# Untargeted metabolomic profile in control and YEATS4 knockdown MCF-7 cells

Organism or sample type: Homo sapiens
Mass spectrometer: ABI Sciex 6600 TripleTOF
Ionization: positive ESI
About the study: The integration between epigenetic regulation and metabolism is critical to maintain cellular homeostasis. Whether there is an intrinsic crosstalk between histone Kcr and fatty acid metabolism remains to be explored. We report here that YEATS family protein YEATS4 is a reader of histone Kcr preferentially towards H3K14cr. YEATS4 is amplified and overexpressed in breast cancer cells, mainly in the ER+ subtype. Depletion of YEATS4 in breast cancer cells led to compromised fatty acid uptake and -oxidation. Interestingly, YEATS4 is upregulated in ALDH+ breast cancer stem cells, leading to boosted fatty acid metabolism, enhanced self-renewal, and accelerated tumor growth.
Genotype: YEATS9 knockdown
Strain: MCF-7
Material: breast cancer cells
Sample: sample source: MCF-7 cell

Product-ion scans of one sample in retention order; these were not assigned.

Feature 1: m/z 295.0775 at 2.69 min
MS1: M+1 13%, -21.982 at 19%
++++ (above 70% of base peak): [159.033]

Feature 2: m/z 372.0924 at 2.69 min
+ (below 10%): [85.034,137.069,191.024,372.093]
++ (10-30%): [159.033]
++++ (above 70% of base peak): [136.064]

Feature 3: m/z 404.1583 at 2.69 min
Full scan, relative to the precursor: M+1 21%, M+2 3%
++ (10-30%): [268.115]
++++ (above 70% of base peak): [136.067]

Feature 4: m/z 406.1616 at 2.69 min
+ (below 10%): [138.070,269.114,270.125]
++ (10-30%): [137.068,268.117]
++++ (above 70% of base peak): [136.066]

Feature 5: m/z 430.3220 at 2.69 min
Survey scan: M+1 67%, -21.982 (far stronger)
+ (below 10%): [42.024,52.978,61.885,69.058,71.077,86.106,92.047,119.040,125.004,127.094,146.988,168.060,184.082,185.155,268.121,406.321]
++ (10-30%): [114.068,134.036,137.071,138.065,159.027,196.172,269.119,270.120,317.201]
+++ (30-70%): [294.109,371.240]
++++ (above 70% of base peak): [136.064]

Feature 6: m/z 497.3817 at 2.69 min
+ (below 10%): [87.101,104.107,294.112]
++ (10-30%): [185.084]
++++ (above 70% of base peak): [184.078]

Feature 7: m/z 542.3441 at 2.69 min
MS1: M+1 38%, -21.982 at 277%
+ (below 10%): [86.103,104.112,114.080,146.984,185.094,275.111,293.115,337.291,349.147,359.133,389.144,408.147]
++ (10-30%): [483.270,542.338]
+++ (30-70%): [184.082,407.154]
++++ (above 70% of base peak): [136.066]

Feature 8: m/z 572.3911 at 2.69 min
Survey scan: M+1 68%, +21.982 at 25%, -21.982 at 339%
+ (below 10%): [68.935,71.076,87.035,136.071,145.882,146.988,157.033,159.033,178.025,206.780,262.750,268.101,275.102,301.333,329.202,337.299,364.904,372.031,389.146,391.431,407.160,542.338,554.400]
++ (10-30%): [86.096,184.076]
+++ (30-70%): [104.110,513.314]
++++ (above 70% of base peak): [572.389]

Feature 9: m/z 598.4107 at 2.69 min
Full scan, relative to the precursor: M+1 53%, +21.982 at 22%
+ (below 10%): [86.100,258.116,262.060,513.317,539.322,572.389]
++ (10-30%): [580.392]
+++ (30-70%): [104.110]
++++ (above 70% of base peak): [184.080,598.413]

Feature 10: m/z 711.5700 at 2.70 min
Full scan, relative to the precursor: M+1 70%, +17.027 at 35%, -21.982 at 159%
+ (below 10%): [139.984,209.785,231.793,246.141,247.169,268.856,283.049,285.048,287.688,335.041,336.043,337.190,339.051,340.058,377.778,389.063,391.067,391.712,445.064,461.218,528.492,534.307]
++ (10-30%): [104.112,184.080,338.066,580.402,652.496]
++++ (above 70% of base peak): [598.420]

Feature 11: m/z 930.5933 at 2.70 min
+ (below 10%): [89.929,136.066,223.017,268.815,600.395,649.516,652.528,711.558,754.342,826.393]
++++ (above 70% of base peak): [268.112]

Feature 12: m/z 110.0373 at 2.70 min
+++ (30-70%): [40.978,42.032,42.998,43.910,44.037,44.991,47.013,48.940,49.999,51.997,58.007,58.953,59.059,60.933,62.055,65.003,68.940,69.048,70.019,70.915,71.958,75.983,76.087,82.050,83.062,102.856]
++++ (above 70% of base peak): [56.051,93.051]

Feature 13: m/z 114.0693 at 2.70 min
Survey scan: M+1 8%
+ (below 10%): [114.068]
++ (10-30%): [43.031]
++++ (above 70% of base peak): [44.051]

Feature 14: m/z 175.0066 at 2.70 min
+ (below 10%): [41.951,43.019,70.064,78.037,82.014,88.023,103.057,105.034,114.063,115.080,117.073,118.068,126.958,128.051,131.125,131.893,134.159,138.137,140.029,140.162,140.833,168.005]
++ (10-30%): [44.052,104.055,157.077,158.068]
+++ (30-70%): [130.071]
++++ (above 70% of base peak): [132.047]

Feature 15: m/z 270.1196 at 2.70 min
++ (10-30%): [137.069,138.070]
++++ (above 70% of base peak): [136.066]

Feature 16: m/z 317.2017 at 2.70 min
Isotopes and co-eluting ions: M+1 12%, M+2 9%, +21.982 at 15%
+ (below 10%): [56.052,61.013,67.055,69.072,76.021,79.060,81.074,86.008,86.992,93.069,95.087,97.015,116.053,133.105,149.136,177.132,181.013,211.123,317.204]
++ (10-30%): [135.120,138.070,237.136,272.178,300.171]
+++ (30-70%): [137.064,196.172,254.167]
++++ (above 70% of base peak): [136.067]

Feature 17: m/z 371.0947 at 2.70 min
+ (below 10%): [71.086,101.066,110.079,111.047,114.071,115.943,119.040,121.000,124.144,125.874,126.986,127.835,129.055,131.958,135.121,137.043,137.896,139.052,147.017,153.014,157.978,162.992,164.018,190.026,237.140,254.167]
+++ (30-70%): [112.053]
++++ (above 70% of base peak): [136.066]

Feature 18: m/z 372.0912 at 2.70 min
+ (below 10%): [191.024]
++++ (above 70% of base peak): [136.066]

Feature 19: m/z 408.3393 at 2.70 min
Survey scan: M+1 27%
+ (below 10%): [71.075,98.985,137.074,166.067]
++ (10-30%): [60.081,136.067]
+++ (30-70%): [86.098,125.002,184.082]
++++ (above 70% of base peak): [408.340]

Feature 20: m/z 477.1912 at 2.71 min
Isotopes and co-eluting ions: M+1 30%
+ (below 10%): [41.964,86.099,114.072,137.018,138.068,166.067,172.994,179.948,190.133,198.209,232.862,233.740,262.206,268.310,271.105,272.080,272.864,273.222,284.858,293.823,303.261,330.386]
++ (10-30%): [125.007,184.080,210.095]
+++ (30-70%): [268.112]
++++ (above 70% of base peak): [136.066,408.335]

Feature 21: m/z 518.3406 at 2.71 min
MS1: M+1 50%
+ (below 10%): [44.029,59.938,67.060,71.076,81.072,98.905,110.960,121.952,139.889,145.082,150.047,159.077,179.073,184.074,201.096,239.236,247.152,269.043,280.970,431.980]
++ (10-30%): [86.100,104.110,136.064,268.115]
+++ (30-70%): [146.984,313.291,518.338]
++++ (above 70% of base peak): [459.265]

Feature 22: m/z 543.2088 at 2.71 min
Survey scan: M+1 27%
+ (below 10%): [184.078,276.108,350.135,390.142,407.157,459.265,484.272,518.338,543.203]
++++ (above 70% of base peak): [136.066,408.147]

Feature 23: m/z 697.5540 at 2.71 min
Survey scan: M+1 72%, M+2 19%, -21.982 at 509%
+ (below 10%): [86.102,144.950,151.064,162.798,192.171,204.253,223.818,239.190,254.194,254.970,276.094,321.927,340.115,348.069,350.148,372.752,407.109,417.395,440.849,444.205,451.877,543.196]
++ (10-30%): [390.151,514.480]
+++ (30-70%): [136.064,408.147,638.474]
++++ (above 70% of base peak): [697.558]

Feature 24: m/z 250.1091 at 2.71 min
+ (below 10%): [44.052,86.074]
++++ (above 70% of base peak): [114.072]

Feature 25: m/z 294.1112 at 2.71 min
+ (below 10%): [73.028,99.030,113.047,119.038,137.069,159.049]
++ (10-30%): [114.069]
++++ (above 70% of base peak): [136.064]

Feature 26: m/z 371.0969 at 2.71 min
+ (below 10%): [69.038,101.069,111.050,114.074,119.038,121.997,129.055,176.011,190.032,192.002,281.064]
++ (10-30%): [112.052]
++++ (above 70% of base peak): [136.066]

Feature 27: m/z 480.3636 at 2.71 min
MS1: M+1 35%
+ (below 10%): [44.052,57.069,60.083,71.050,80.956,81.071,83.086,86.098,97.109,109.108,112.051,125.002,136.066,137.046,166.065,181.032,184.082,198.058,210.077,218.017,237.117,240.104,255.196,265.262,289.986]
++ (10-30%): [104.110,339.302]
++++ (above 70% of base peak): [480.367]

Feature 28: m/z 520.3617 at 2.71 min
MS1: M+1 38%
+ (below 10%): [86.099,104.110,136.067,315.287,461.288,502.353]
++ (10-30%): [480.370]
++++ (above 70% of base peak): [184.080]

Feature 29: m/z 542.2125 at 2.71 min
+ (below 10%): [86.100,104.101,139.071,146.990,151.062,174.976,245.053,254.080,259.032,265.848,274.948,275.102,293.122,293.758,295.135,303.868,337.301,349.155,359.136,401.319,405.919,410.151,447.802]
++ (10-30%): [389.149,483.267]
+++ (30-70%): [184.080]
++++ (above 70% of base peak): [136.066,407.154]

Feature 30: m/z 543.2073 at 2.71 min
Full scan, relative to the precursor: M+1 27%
+ (below 10%): [137.068,276.101,294.112,350.146,360.125,390.134,407.160,543.209]
++++ (above 70% of base peak): [136.066,408.147]

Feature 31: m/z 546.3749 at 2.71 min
+ (below 10%): [60.082,96.977,98.989,125.005,137.061,146.986,162.958,167.974,185.096,186.085,198.070,222.072,276.096,390.154,407.151,411.165,429.259,543.219]
++ (10-30%): [86.098,268.117,279.103,487.295,528.360]
+++ (30-70%): [104.110,408.139,546.368]
++++ (above 70% of base peak): [136.066,184.080]

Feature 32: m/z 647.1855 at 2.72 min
+ (below 10%): [81.076,89.055,127.172,137.064,174.209,221.873,254.938,262.060,263.888,270.985,285.706,308.896,317.196,332.010,336.337,351.301,367.367,376.433,432.088,441.124,479.072]
++ (10-30%): [104.110,550.354,647.183]
+++ (30-70%): [184.078,568.355]
++++ (above 70% of base peak): [136.067,512.121]

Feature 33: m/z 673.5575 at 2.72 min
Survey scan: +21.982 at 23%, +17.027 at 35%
+ (below 10%): [86.098,135.135,136.044,157.962,189.030,261.724,271.784,283.780,307.939,314.250,347.752,511.123,512.124,536.193,537.378,539.028,543.894,560.522,588.379,614.398,634.096,647.172,647.501,655.526,659.540]
++ (10-30%): [673.556]
++++ (above 70% of base peak): [184.078]

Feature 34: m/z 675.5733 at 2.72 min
+ (below 10%): [86.100]
++ (10-30%): [675.571]
++++ (above 70% of base peak): [184.080]

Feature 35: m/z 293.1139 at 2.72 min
+ (below 10%): [73.033,86.030,94.044,98.035,110.899,119.043,157.139,178.076,179.899,185.208,186.118,188.955,189.965,191.984,192.146,193.958,198.005,200.157,200.939,202.196,203.874,208.095,208.921,210.007,210.256,254.846]
++ (10-30%): [112.049]
++++ (above 70% of base peak): [136.067]

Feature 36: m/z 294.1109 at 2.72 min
+ (below 10%): [73.029,99.030,113.042,115.023,119.040,137.068,276.096]
++++ (above 70% of base peak): [136.064]

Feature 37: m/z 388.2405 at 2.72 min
+ (below 10%): [71.088,76.031,81.072,84.048,95.087,119.040,137.048,139.067,145.079,162.030,202.922,213.143,233.147]
++ (10-30%): [97.015,101.061,111.047,129.058,147.068,179.056,193.162,240.204,285.202,286.191]
+++ (30-70%): [136.066,251.156,268.179,388.246]
++++ (above 70% of base peak): [210.193]

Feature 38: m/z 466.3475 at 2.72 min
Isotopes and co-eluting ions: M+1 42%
+ (below 10%): [44.050,60.087,63.017,71.090,83.090,85.028,86.098,97.106,101.045,106.849,109.868,111.126,125.005,129.055,131.115,166.069,181.034,184.078,210.195,240.113,268.193,285.214,294.331,312.344,388.252,448.329]
++ (10-30%): [104.111]
++++ (above 70% of base peak): [466.348]

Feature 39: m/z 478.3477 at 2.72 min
+ (below 10%): [44.051,49.932,57.040,79.077,80.944,101.984,109.107,140.856,175.817,200.845,210.085,234.028,236.967,294.331,299.956,306.067]
++ (10-30%): [60.080,86.098,136.067,181.032,184.084,240.108,268.119,269.112,337.291]
+++ (30-70%): [104.111]
++++ (above 70% of base peak): [466.355,478.349]

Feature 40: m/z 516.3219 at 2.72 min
+ (below 10%): [43.987,69.070,104.111,123.127,143.020,158.909,213.088,229.160,230.168,255.830,267.298,291.104,307.268,320.791,333.259,373.418,413.137,441.168,442.087,463.794,473.324]
++ (10-30%): [86.096,136.067,478.355]
+++ (30-70%): [146.990,311.270,516.328]
++++ (above 70% of base peak): [457.255]

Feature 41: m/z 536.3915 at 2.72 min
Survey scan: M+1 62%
+ (below 10%): [73.049,86.099,125.004,136.062,164.070,196.076,221.091,223.072,235.829,237.221,240.099,243.096,258.123,326.992,341.039,459.313,477.234,516.321,517.855]
++ (10-30%): [147.068,415.053,457.258,503.119,518.386]
+++ (30-70%): [104.110,281.062,536.395]
++++ (above 70% of base peak): [184.080]

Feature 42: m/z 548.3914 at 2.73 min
+ (below 10%): [60.081,86.102,116.065,125.007,136.061,171.206,181.028,185.082,186.087,189.082,227.177,258.119,264.073,276.283,281.057,299.069,311.766,319.370,365.328,407.262,489.332,505.246,518.409,536.248]
++ (10-30%): [530.380,536.398]
+++ (30-70%): [104.110]
++++ (above 70% of base peak): [184.078]

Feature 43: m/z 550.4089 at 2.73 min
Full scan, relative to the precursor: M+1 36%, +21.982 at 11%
+ (below 10%): [60.082,86.100,367.332]
++ (10-30%): [532.402]
+++ (30-70%): [104.110]
++++ (above 70% of base peak): [184.080,550.413]

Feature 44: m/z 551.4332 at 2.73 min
+ (below 10%): [60.083,258.119,367.340,368.335,532.409]
++ (10-30%): [105.113,185.082,533.405]
++++ (above 70% of base peak): [104.110,184.080]

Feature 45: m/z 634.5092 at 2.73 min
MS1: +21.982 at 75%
+ (below 10%): [86.098,105.117,160.055,186.087,216.089,228.969,266.954,268.124,281.776,324.757,326.307,334.214,355.711,378.855,405.262,417.197,459.253,493.541,505.369,516.305,517.024,616.504]
++ (10-30%): [104.108,185.080,533.414]
+++ (30-70%): [184.080,634.518]
++++ (above 70% of base peak): [551.416]

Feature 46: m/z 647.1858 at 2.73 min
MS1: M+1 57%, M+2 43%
+ (below 10%): [92.024,137.064,197.912,204.850,254.806,262.072,264.036,268.087,269.818,327.376,329.319,362.826,433.003,461.294,494.125,510.573,511.148,511.717,517.817,560.811,608.737,616.504,628.870,629.106,634.514]
+++ (30-70%): [184.078]
++++ (above 70% of base peak): [136.066,512.124]

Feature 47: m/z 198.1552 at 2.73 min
+ (below 10%): [55.021,65.077,67.058,75.086,86.055,94.044,97.070,107.086,114.071,115.961,125.029,130.996,131.104,134.927,135.900,136.116,137.048,137.858,138.051,139.004,139.153,143.984,178.802,187.070]
++ (10-30%): [69.072,93.073,98.972]
++++ (above 70% of base peak): [74.934]

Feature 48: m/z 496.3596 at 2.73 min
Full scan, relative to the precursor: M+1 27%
++++ (above 70% of base peak): [184.080]

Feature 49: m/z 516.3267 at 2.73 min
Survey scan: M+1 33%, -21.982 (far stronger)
+ (below 10%): [47.983,57.071,71.084,101.038,109.104,125.131,143.018,171.119,242.201,260.824,272.743,288.162,305.264,333.240,388.963,443.263,473.253,502.299,508.311]
++ (10-30%): [203.184,229.162,230.167]
+++ (30-70%): [86.100,146.991,311.259,516.321]
++++ (above 70% of base peak): [361.294,457.252]

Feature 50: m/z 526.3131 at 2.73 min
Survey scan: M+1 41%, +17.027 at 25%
+ (below 10%): [46.065,56.079,79.054,83.049,93.073,101.973,106.111,106.978,107.093,112.055,113.060,119.089,121.101,129.058,131.086,136.066,145.108,146.988,159.105,259.120,457.252]
++ (10-30%): [104.112,105.116,185.082,186.081,508.393]
+++ (30-70%): [184.080]
++++ (above 70% of base peak): [385.291]

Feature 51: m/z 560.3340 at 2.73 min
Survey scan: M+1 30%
++ (10-30%): [74.942,86.100,125.010,136.066,157.846,162.966,165.971,184.089,185.082,186.083,236.079,258.121,262.053,268.110,292.929,293.119,326.748,340.203,350.977,359.125,367.733,373.189,508.390]
+++ (30-70%): [385.308,526.400]
++++ (above 70% of base peak): [104.110,501.267,560.338]
